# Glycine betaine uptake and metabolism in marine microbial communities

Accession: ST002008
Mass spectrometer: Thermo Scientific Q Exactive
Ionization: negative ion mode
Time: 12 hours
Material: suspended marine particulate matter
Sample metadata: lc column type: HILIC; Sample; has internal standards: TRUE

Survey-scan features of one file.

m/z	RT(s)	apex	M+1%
148.062	129	2.2e5	-
165.040	129	2.1e5	-
123.055	130	5.9e5	-
137.035	130	1.9e5	-
146.965	131	1.8e5	-
72.992	131	1.3e5	-
158.007	132	4.6e5	-
199.006	132	3.3e5	-
228.931	132	1.9e5	-
119.060	134	2.5e5	-
89.013	134	2.2e5	-
145.086	134	2.0e5	-
61.998	135	2.4e5	-
180.033	136	2.7e5	-
237.089	136	1.6e5	-
179.034	136	4.4e5	-
175.062	136	3.5e5	-
160.051	136	1.5e5	-
171.067	137	8.7e5	-
163.062	137	6.5e5	-
90.008	137	5.8e5	-
210.078	137	2.8e5	-
174.078	137	1.9e5	-
156.056	137	1.9e5	-
142.040	137	1.8e5	-
239.106	137	1.7e5	-
211.073	137	1.3e5	-
68.013	139	8.8e5	-
134.035	139	6.6e5	-
110.035	139	6.2e5	-
111.055	139	6.0e5	-
82.029	139	5.9e5	-
76.987	139	5.1e5	-
66.008	139	5.1e5	-
99.019	139	4.7e5	-
65.997	139	3.8e5	-
97.039	139	3.2e5	-
69.008	139	3.0e5	-
190.073	139	2.8e5	-
125.034	139	2.4e5	-
202.073	139	2.3e5	-
121.040	139	2.1e5	-
96.008	139	2.0e5	-
158.071	139	1.9e5	-
161.046	139	1.6e5	-
111.019	139	1.5e5	-
137.939	139	1.4e5	-
120.019	139	1.2e5	-
121.051	140	9.1e5	-
105.045	140	8.9e5	-
130.040	140	8.1e5	-
159.067	140	7.8e5	-
186.078	140	7.8e5	-
147.067	140	7.0e5	-
122.035	140	5.5e5	-
198.078	140	4.5e5	-
162.066	140	4.4e5	-
146.071	140	4.3e5	-
138.066	140	4.3e5	-
213.088	140	3.8e5	-
189.077	140	3.5e5	-
185.082	140	2.7e5	-
183.067	140	2.3e5	-
173.046	140	2.2e5	-
193.050	140	2.1e5	-
216.088	140	2.1e5	-
200.093	140	2.1e5	-
138.019	140	2.0e5	-
146.035	140	2.0e5	-
203.093	140	1.8e5	-
95.979	140	1.5e5	-
129.055	140	1.3e5	-
188.093	140	1.3e5	-
336.327	140	9.0e4	-
560.876	141	1.7e5	-
60.869	142	5.8e5	-
171.102	142	3.3e5	-
149.060	142	2.9e5	-
375.181	142	1.6e5	-
61.017	145	6.8e5	-
227.856	145	2.3e5	-
60.979	145	2.2e5	-
117.018	145	1.2e5	-
60.967	146	8.6e5	-
296.142	146	1.8e5	-
80.915	146	1.0e5	-
121.051	147	6.1e5	-
61.027	147	3.4e5	-
60.957	147	2.5e5	-
148.070	147	2.2e5	-
325.185	147	2.0e5	-
187.133	147	1.0e5	-
169.008	148	3.3e5	-
141.000	148	1.5e5	-
131.070	149	9.5e5	-
281.160	149	2.4e5	-
154.086	149	1.9e5	-
102.055	149	1.6e5	-
61.016	151	6.7e5	-
61.036	151	3.2e5	-
88.003	151	1.5e5	-
135.044	152	2.6e5	-
90.008	153	3.8e5	-
213.088	153	2.3e5	-
145.051	154	1.0e6	-
130.040	154	9.8e5	-
120.056	154	8.9e5	-
121.051	154	7.9e5	-
60.869	154	7.4e5	-
171.067	154	7.3e5	-
105.045	154	7.1e5	-
131.035	154	6.6e5	-
133.051	154	6.6e5	-
159.067	154	6.4e5	-
163.062	154	6.2e5	-
118.040	154	6.0e5	-
136.050	154	5.9e5	-
147.067	154	5.2e5	-
186.078	154	4.9e5	-
150.066	154	4.3e5	-
122.035	154	3.8e5	-
177.077	154	3.1e5	-
144.056	154	2.8e5	-
121.039	154	2.6e5	-
160.051	154	2.0e5	-
174.078	154	1.7e5	-
227.201	154	1.6e5	-
61.010	154	1.5e5	-
239.140	155	1.4e5	-
134.071	156	1.8e5	-
149.046	156	1.6e5	-
95.979	156	1.6e5	-
157.086	157	1.7e5	-
61.017	158	4.2e5	-
239.106	158	1.6e5	-
167.086	159	2.8e5	-
173.117	160	4.5e5	-
87.008	160	1.4e5	-
74.989	160	6.8e5	-
93.000	160	5.7e5	-
92.020	160	3.7e5	-
93.018	160	2.4e5	-
115.039	160	1.4e5	-
137.076	161	4.0e5	-
143.070	161	2.1e5	-
169.086	161	1.1e5	-
159.102	162	5.0e5	-
85.028	162	3.3e5	-
129.055	162	2.7e5	-
89.023	162	1.3e5	-
214.080	163	2.8e5	-
74.023	163	2.0e5	-
82.029	164	8.7e5	-
68.013	164	8.2e5	-
136.050	164	7.9e5	-
163.062	164	7.7e5	-
150.066	164	6.9e5	-
81.044	164	6.9e5	-
148.051	164	6.8e5	-
134.035	164	6.6e5	-
186.078	164	6.5e5	-
110.035	164	5.8e5	-
111.055	164	5.7e5	-
123.055	164	5.6e5	-
162.066	164	5.5e5	-
122.035	164	4.9e5	-
95.024	164	4.7e5	-
138.066	164	4.7e5	-
108.019	164	4.7e5	-
162.078	164	4.4e5	-
124.050	164	4.3e5	-
65.997	164	4.3e5	-
96.055	164	3.4e5	-
97.039	164	3.1e5	-
134.071	164	3.0e5	-
161.082	164	2.7e5	-
108.055	164	2.4e5	-
137.035	164	1.9e5	-
123.901	164	1.4e5	-
167.057	164	1.1e5	-
131.035	165	9.7e5	-
133.051	165	8.8e5	-
159.067	165	7.9e5	-
157.051	165	6.8e5	-
173.082	165	4.4e5	-
146.071	165	3.9e5	-
149.046	165	3.7e5	-
174.078	165	2.9e5	-
200.094	165	2.6e5	-
173.046	165	2.0e5	-
60.982	166	1.0e6	-
90.970	166	1.5e5	-
147.066	167	6.7e5	-
175.062	167	6.2e5	-
198.078	167	5.5e5	-
144.056	167	5.4e5	-
189.077	167	4.2e5	-
183.067	167	4.0e5	-
190.073	167	2.8e5	-
133.059	167	2.3e5	-
188.093	167	2.1e5	-
239.106	167	2.0e5	-
161.046	167	1.8e5	-
188.939	167	1.5e5	-
119.024	167	1.3e5	-
208.061	167	1.3e5	-
117.018	169	1.9e5	-
311.169	169	1.3e5	-
165.018	170	3.4e5	-
209.045	171	1.9e5	-
146.965	171	1.5e5	-
96.008	171	1.5e5	-
61.998	173	2.0e5	-
60.870	173	6.8e5	-
227.847	173	2.1e5	-
61.007	173	1.4e5	-
339.904	174	5.2e5	-
164.034	174	2.4e5	-
90.970	174	1.9e5	-
325.184	174	1.5e5	-
182.012	174	9.0e4	-
214.080	175	2.7e5	-
239.140	176	1.8e5	-
146.071	177	2.0e5	-
102.055	178	1.2e5	-
61.017	179	6.4e5	-
134.894	179	1.1e5	-
136.050	180	4.6e5	-
163.062	180	4.1e5	-
122.035	180	2.7e5	-
138.066	180	2.6e5	-
96.055	180	2.2e5	-
175.062	180	1.7e5	-
87.044	181	6.3e5	-
95.979	181	1.7e5	-
128.034	181	1.2e5	-
101.023	182	1.1e5	-
132.056	183	9.4e5	-
65.013	183	7.8e5	-
145.051	183	6.6e5	-
157.051	183	3.8e5	-
186.078	183	3.1e5	-
198.078	183	2.8e5	-
137.939	183	1.3e5	-
82.040	184	9.9e5	-
92.024	184	5.3e5	-
111.019	184	9.3e4	-
61.027	185	3.7e5	-
228.931	186	2.3e5	-
61.036	187	3.0e5	-
110.035	188	2.7e5	-
281.248	188	8.9e4	-
227.842	189	2.2e5	-
61.009	189	1.7e5	-
122.966	189	1.5e5	-
336.327	189	1.3e5	-
61.017	190	8.2e5	-
162.959	190	2.3e5	-
60.974	191	2.0e5	-
239.140	191	1.1e5	-
60.869	192	7.5e5	-
96.969	192	1.4e5	-
154.086	192	1.2e5	-
115.039	193	1.4e5	-
102.055	194	1.5e5	-
123.901	194	1.2e5	-
87.019	195	1.4e5	-
60.979	197	3.2e5	-
173.082	197	2.1e5	-
61.005	197	2.0e5	-
213.073	198	1.8e5	-
61.001	199	7.6e5	-
80.010	199	1.6e5	-
60.869	200	4.9e5	-
214.080	200	1.4e5	-
118.040	201	3.1e5	-
175.062	201	1.8e5	-
560.876	201	1.7e5	-
132.056	201	9.8e5	-
227.844	201	2.0e5	-
154.086	205	1.5e5	-
128.034	205	1.3e5	-
119.060	206	8.8e4	-
82.953	207	3.2e5	-
88.003	207	1.5e5	-
92.049	209	1.4e5	-
87.019	209	1.2e5	-
249.970	210	4.0e5	-
60.957	211	3.8e5	-
110.975	211	3.3e5	-
138.066	211	2.0e5	-
60.974	211	1.5e5	-
60.869	212	8.5e5	-
61.114	212	8.2e5	-
132.056	212	7.6e5	-
84.950	212	1.2e5	-
61.004	213	5.9e5	-
96.976	214	1.2e5	-
61.027	215	3.2e5	-
80.915	216	1.0e5	-
188.939	219	1.7e5	-
87.019	219	1.0e5	-
186.006	220	5.7e5	-
172.957	221	1.2e5	-
82.029	223	1.0e6	-
148.051	223	1.0e6	-
121.051	223	9.9e5	-
133.051	223	9.3e5	-
131.035	223	9.0e5	-
186.078	223	8.8e5	-
157.051	223	8.7e5	-
159.067	223	8.6e5	-
81.045	223	8.4e5	-
111.055	223	8.3e5	-
110.035	223	7.8e5	-
105.045	223	7.7e5	-
147.067	223	7.3e5	-
134.035	223	7.3e5	-
122.035	223	7.2e5	-
171.067	223	6.9e5	-
138.066	223	6.9e5	-
124.050	223	6.8e5	-
95.024	223	6.5e5	-
65.997	223	6.2e5	-
150.066	223	6.0e5	-
107.024	223	5.5e5	-
118.040	223	5.4e5	-
99.019	223	5.1e5	-
146.071	223	4.2e5	-
96.055	223	4.1e5	-
177.077	223	3.6e5	-
97.039	223	3.5e5	-
108.055	223	3.2e5	-
137.035	223	3.0e5	-
125.034	223	2.3e5	-
74.023	223	2.1e5	-
111.019	223	1.9e5	-
325.184	224	1.3e5	-
60.957	225	2.4e5	-
137.939	225	1.4e5	-
117.018	225	1.2e5	-
60.869	228	5.8e5	-
61.036	228	3.5e5	-
114.935	229	5.9e5	-
61.017	229	6.8e5	-
128.034	229	9.3e4	-
61.010	231	1.9e5	-
163.062	232	6.5e5	-
134.035	232	5.0e5	-
150.066	232	5.0e5	-
136.050	232	4.6e5	-
97.039	232	1.5e5	-
99.925	232	8.8e4	-
145.051	233	9.9e5	-
120.056	233	8.6e5	-
105.045	233	7.5e5	-
133.051	233	7.1e5	-
159.067	233	6.8e5	-
131.035	233	6.7e5	-
157.051	233	5.9e5	-
148.051	233	5.6e5	-
147.067	233	5.6e5	-
186.078	233	5.0e5	-
198.078	233	4.7e5	-
189.077	233	4.6e5	-
162.066	233	3.5e5	-
173.082	233	3.5e5	-
175.062	233	3.4e5	-
162.078	233	2.5e5	-
138.066	235	2.0e5	-
239.140	235	1.4e5	-
108.019	235	1.3e5	-
168.999	236	2.1e5	-
325.184	236	1.2e5	-
294.179	236	9.8e4	-
134.071	237	1.5e5	-
61.005	238	2.3e5	-
171.067	239	9.2e5	-
105.045	239	7.6e5	-
131.035	239	7.4e5	-
118.040	239	6.7e5	-
135.066	239	2.8e5	-
141.000	239	1.2e5	-
154.086	241	1.7e5	-
87.008	241	1.5e5	-
114.935	242	6.4e5	-
96.959	242	1.7e5	-
96.976	245	1.7e5	-
61.003	246	4.2e5	-
60.957	246	1.9e5	-
336.327	246	1.5e5	-
128.034	247	1.1e5	-
193.050	248	2.1e5	-
61.037	248	1.5e5	-
129.055	248	9.3e4	-
116.029	251	1.5e5	-
92.049	251	1.3e5	-
146.965	252	8.8e5	-
61.017	252	5.5e5	-
115.039	252	2.3e5	-
